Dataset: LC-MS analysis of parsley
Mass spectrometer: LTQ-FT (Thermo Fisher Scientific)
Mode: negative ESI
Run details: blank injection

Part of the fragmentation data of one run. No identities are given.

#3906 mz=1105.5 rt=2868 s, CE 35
990.2 [8.2],
1047.8 [31.3],
1086.1 [100.0],
1105.9 [52.3]

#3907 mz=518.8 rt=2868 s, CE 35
221.0 [4.2],
379.8 [74.0],
388.0 [4.2],
392.1 [9.8],
397.2 [20.9],
419.2 [25.6],
422.2 [9.7],
423.2 [15.1],
441.1 [6.7],
446.3 [11.2],
473.2 [47.5],
475.2 [21.8],
482.3 [100.0],
483.2 [8.2],
499.0 [12.7],
500.2 [34.8],
501.0 [15.1],
509.5 [35.6]

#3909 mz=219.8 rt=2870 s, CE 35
201.1 [100.0],
202.0 [25.0],
205.0 [2.8]

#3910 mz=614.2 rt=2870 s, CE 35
249.0 [34.3],
287.1 [14.5],
323.6 [46.1],
361.2 [48.5],
392.2 [27.5],
483.9 [15.2],
494.9 [17.8],
502.6 [13.4],
517.8 [32.0],
525.2 [81.3],
533.7 [57.9],
554.6 [18.6],
559.0 [46.0],
567.6 [83.1],
569.6 [43.6],
584.9 [38.1],
595.1 [22.1],
596.0 [100.0],
600.1 [24.0]

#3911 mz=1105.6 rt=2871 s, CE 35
894.2 [34.5],
911.9 [98.7],
960.2 [22.6],
1065.0 [75.0],
1086.3 [100.0],
1087.4 [26.2]

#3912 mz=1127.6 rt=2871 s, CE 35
1015.8 [55.5],
1090.8 [100.0],
1102.5 [23.2],
1109.2 [75.4],
1119.1 [65.0]

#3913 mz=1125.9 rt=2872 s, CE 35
973.1 [60.5],
1063.6 [18.5],
1069.5 [26.5],
1078.0 [100.0],
1081.8 [23.0]

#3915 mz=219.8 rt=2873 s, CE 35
201.1 [100.0],
201.9 [34.8],
202.9 [2.3]

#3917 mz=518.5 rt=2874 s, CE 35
379.4 [12.1],
412.7 [23.5],
432.0 [32.1],
444.2 [43.1],
447.1 [10.7],
457.1 [42.3],
465.0 [22.9],
472.0 [100.0],
473.3 [39.0],
476.4 [23.6],
481.0 [21.5],
482.0 [77.1],
483.7 [7.4],
490.5 [24.8],
496.6 [98.9],
500.0 [45.4],
501.0 [8.7],
502.3 [28.8],
503.2 [6.8]

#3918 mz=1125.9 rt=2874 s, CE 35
1068.1 [33.9],
1107.8 [100.0],
1116.5 [22.6]

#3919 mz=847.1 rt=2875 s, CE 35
436.5 [23.3],
555.3 [7.0],
754.9 [36.5],
764.1 [15.2],
773.8 [7.6],
782.9 [10.3],
784.2 [6.4],
804.8 [7.4],
805.8 [32.3],
827.1 [13.4],
828.0 [100.0],
828.9 [13.9],
829.8 [19.0]

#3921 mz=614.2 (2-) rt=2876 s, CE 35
181.0 [7.7],
202.6 [14.7],
328.1 [13.7],
447.6 [11.6],
485.5 [7.4],
495.0 [24.6],
516.4 [43.9],
533.1 [9.1],
542.5 [17.5],
545.9 [45.2],
547.3 [17.1],
551.4 [17.5],
554.9 [13.8],
567.5 [72.1],
568.3 [61.1],
569.2 [9.1],
578.5 [50.2],
581.9 [86.5],
582.8 [6.1],
584.1 [44.9],
595.9 [21.7],
604.6 [18.1],
606.1 [100.0],
614.6 [42.6]

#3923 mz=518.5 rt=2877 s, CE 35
283.0 [15.6],
378.2 [38.4],
436.2 [17.7],
446.2 [20.6],
455.1 [6.0],
464.7 [14.4],
467.3 [27.3],
471.6 [12.4],
473.1 [7.8],
474.3 [85.6],
475.1 [24.1],
480.1 [28.8],
481.2 [17.7],
482.4 [56.8],
483.5 [79.2],
498.9 [52.8],
500.3 [100.0],
501.1 [87.3]

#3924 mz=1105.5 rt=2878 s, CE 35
793.9 [17.9],
894.2 [14.2],
911.2 [45.0],
1014.7 [26.2],
1044.0 [15.7],
1059.7 [100.0],
1060.7 [12.0],
1063.9 [49.2],
1086.1 [72.1],
1090.6 [15.8],
1105.4 [33.0]

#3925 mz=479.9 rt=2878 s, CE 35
172.8 [29.8],
214.9 [11.7],
222.1 [6.3],
343.9 [8.0],
353.0 [7.4],
377.2 [7.7],
382.4 [10.3],
392.9 [37.5],
395.9 [4.8],
403.2 [4.9],
404.9 [4.1],
411.1 [21.1],
412.2 [20.9],
417.2 [14.5],
417.9 [32.1],
419.0 [4.8],
421.2 [5.5],
433.2 [100.0],
434.2 [76.7],
436.1 [6.7],
444.1 [37.1],
451.3 [15.1],
452.5 [13.9],
460.1 [19.4],
461.2 [62.0],
462.1 [38.7],
462.8 [44.6],
469.9 [7.0]

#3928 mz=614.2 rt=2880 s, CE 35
512.7 [84.7],
529.8 [22.6],
546.9 [26.8],
550.6 [10.2],
567.8 [49.4],
569.1 [17.2],
571.0 [44.2],
575.4 [36.6],
576.3 [78.3],
577.5 [8.6],
578.2 [46.7],
581.9 [52.0],
591.5 [74.4],
596.0 [81.2],
596.8 [63.7],
599.7 [36.1],
605.5 [100.0]

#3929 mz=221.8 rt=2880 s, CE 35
166.6 [3.4],
177.7 [13.9],
194.2 [3.5],
201.0 [2.5],
203.1 [100.0],
204.0 [64.4],
205.1 [5.7],
221.9 [3.6]

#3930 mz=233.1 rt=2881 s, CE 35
189.0 [3.0],
215.1 [100.0],
217.2 [3.6]

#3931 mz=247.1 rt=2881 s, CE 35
211.1 [3.9],
229.1 [100.0],
231.2 [2.0]

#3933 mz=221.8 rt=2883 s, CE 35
134.9 [2.7],
158.0 [2.1],
175.2 [5.6],
176.0 [2.5],
177.4 [14.5],
178.2 [3.4],
201.3 [4.3],
203.2 [100.0],
204.0 [71.3],
204.9 [3.9],
207.2 [2.0],
221.8 [11.6]

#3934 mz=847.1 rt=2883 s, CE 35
686.1 [37.2],
698.1 [33.1],
732.8 [24.1],
741.1 [16.8],
774.9 [15.1],
800.7 [15.3],
802.4 [25.5],
817.9 [43.7],
823.3 [54.0],
828.8 [100.0],
829.5 [94.9],
840.7 [29.2]

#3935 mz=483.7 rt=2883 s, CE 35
194.9 [9.9],
280.2 [5.8],
297.3 [4.2],
313.1 [5.3],
327.2 [4.4],
336.8 [4.9],
337.9 [5.3],
346.8 [5.7],
376.1 [19.7],
385.1 [5.1],
386.8 [5.6],
394.9 [11.1],
396.0 [4.9],
399.1 [6.7],
403.3 [35.8],
415.2 [17.9],
415.8 [6.6],
437.5 [26.2],
438.4 [12.7],
439.5 [34.5],
445.8 [10.4],
446.4 [8.1],
448.3 [14.3],
465.3 [100.0],
466.0 [77.1],
474.0 [50.2],
474.6 [7.3]

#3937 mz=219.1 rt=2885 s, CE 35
175.0 [3.5],
201.1 [100.0],
201.9 [10.4],
203.2 [2.5]

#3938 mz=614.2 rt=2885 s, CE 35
526.1 [27.7],
549.2 [10.0],
567.8 [22.2],
569.8 [25.8],
580.7 [24.5],
595.8 [100.0],
596.7 [37.5],
598.9 [25.8]

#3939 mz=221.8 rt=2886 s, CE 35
175.3 [6.9],
185.9 [7.4],
192.2 [2.9],
201.2 [4.7],
203.2 [52.7],
203.8 [100.0],
221.9 [3.6]

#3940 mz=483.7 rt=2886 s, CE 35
178.0 [5.4],
179.0 [12.5],
236.0 [14.3],
251.1 [10.6],
271.2 [4.6],
276.0 [10.5],
282.1 [10.8],
337.4 [5.2],
391.4 [12.8],
394.3 [8.0],
403.1 [9.7],
423.4 [21.1],
437.4 [100.0],
439.1 [5.2],
439.8 [15.6],
442.5 [36.4],
444.1 [7.4],
444.9 [16.9],
447.1 [7.8],
448.3 [42.6],
463.3 [3.9],
465.1 [25.3],
466.2 [52.4],
468.9 [12.5]

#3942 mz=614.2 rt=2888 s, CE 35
290.2 [9.7],
395.1 [16.9],
480.0 [12.3],
502.1 [5.7],
518.0 [100.0],
538.2 [24.6],
539.0 [34.1],
539.7 [10.1],
568.2 [46.0],
568.9 [26.0],
570.1 [29.8],
576.0 [19.5],
577.9 [25.5],
596.4 [19.4]

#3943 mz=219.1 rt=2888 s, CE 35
175.0 [2.3],
201.1 [100.0],
202.0 [6.3],
203.2 [3.6]

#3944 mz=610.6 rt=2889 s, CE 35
243.8 [5.7],
387.1 [12.8],
474.1 [10.6],
522.0 [8.2],
536.9 [50.2],
542.0 [25.0],
547.9 [53.1],
552.6 [23.6],
563.9 [51.2],
564.8 [6.7],
567.3 [13.7],
574.1 [100.0],
587.2 [5.1],
591.8 [83.6],
592.8 [44.7],
599.9 [16.2],
601.1 [85.4],
602.4 [8.2]

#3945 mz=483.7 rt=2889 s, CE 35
227.3 [17.3],
238.9 [30.2],
300.9 [12.4],
312.1 [41.0],
325.5 [8.3],
335.3 [3.9],
339.4 [21.4],
355.2 [28.0],
377.5 [28.2],
387.8 [5.1],
388.5 [35.5],
393.8 [35.9],
395.8 [5.9],
400.0 [18.6],
404.3 [11.7],
409.9 [17.1],
415.2 [16.8],
416.3 [3.5],
425.8 [19.4],
429.8 [8.2],
437.2 [80.5],
438.7 [15.9],
447.4 [17.9],
448.9 [10.1],
450.4 [5.5],
465.3 [100.0],
465.9 [63.3],
467.0 [19.0],
474.4 [29.5]

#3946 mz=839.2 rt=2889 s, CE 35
769.1 [85.0],
792.8 [79.3],
803.0 [100.0],
807.7 [91.1],
820.7 [68.4]

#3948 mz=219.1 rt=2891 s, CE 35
175.0 [4.3],
201.1 [100.0],
201.8 [3.7]

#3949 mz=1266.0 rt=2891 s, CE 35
1005.7 [16.2],
1006.4 [11.9],
1106.1 [100.0],
1266.3 [24.9]

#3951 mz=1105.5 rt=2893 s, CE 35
827.2 [59.9],
1059.6 [63.2],
1065.8 [34.9],
1085.8 [100.0]

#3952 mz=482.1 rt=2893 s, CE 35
201.4 [20.9],
217.3 [10.0],
298.4 [24.0],
333.1 [16.4],
358.4 [23.1],
376.9 [8.5],
385.1 [19.2],
393.1 [67.0],
393.9 [16.9],
401.5 [19.5],
409.1 [12.5],
410.4 [25.2],
421.0 [23.4],
430.3 [47.9],
435.3 [4.7],
436.2 [45.9],
437.9 [41.6],
439.4 [94.2],
443.9 [37.0],
445.8 [41.3],
450.5 [15.6],
461.3 [9.2],
463.8 [100.0],
482.3 [15.1]

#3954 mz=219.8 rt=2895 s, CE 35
201.1 [100.0],
202.1 [32.1],
203.0 [2.3]

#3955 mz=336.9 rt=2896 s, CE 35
146.9 [4.4],
191.0 [31.4],
199.3 [4.4],
223.8 [3.6],
236.3 [19.1],
249.0 [3.9],
251.2 [9.0],
262.7 [9.3],
273.0 [13.0],
277.1 [4.5],
279.1 [24.8],
289.3 [6.5],
290.0 [5.2],
291.1 [81.0],
293.2 [100.0],
295.4 [3.0],
299.2 [5.8],
317.2 [2.7],
319.2 [81.0],
321.3 [7.3],
337.1 [15.3]

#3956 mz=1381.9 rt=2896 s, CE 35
1344.1 [58.2],
1364.3 [100.0],
1372.3 [27.4],
1381.6 [46.1]

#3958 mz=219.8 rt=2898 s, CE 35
175.2 [3.1],
201.1 [100.0],
202.0 [37.3],
219.8 [2.8]

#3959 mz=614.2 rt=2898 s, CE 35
380.2 [11.2],
407.1 [35.7],
423.7 [12.6],
466.3 [31.2],
507.4 [39.8],
529.0 [38.4],
529.9 [46.3],
540.9 [69.4],
545.7 [36.4],
550.0 [16.9],
551.0 [98.8],
567.8 [17.8],
569.2 [6.3],
578.6 [54.4],
583.6 [69.2],
585.3 [19.0],
593.3 [12.5],
594.1 [8.3],
595.8 [88.8],
596.5 [100.0],
598.5 [55.0],
604.0 [16.6]
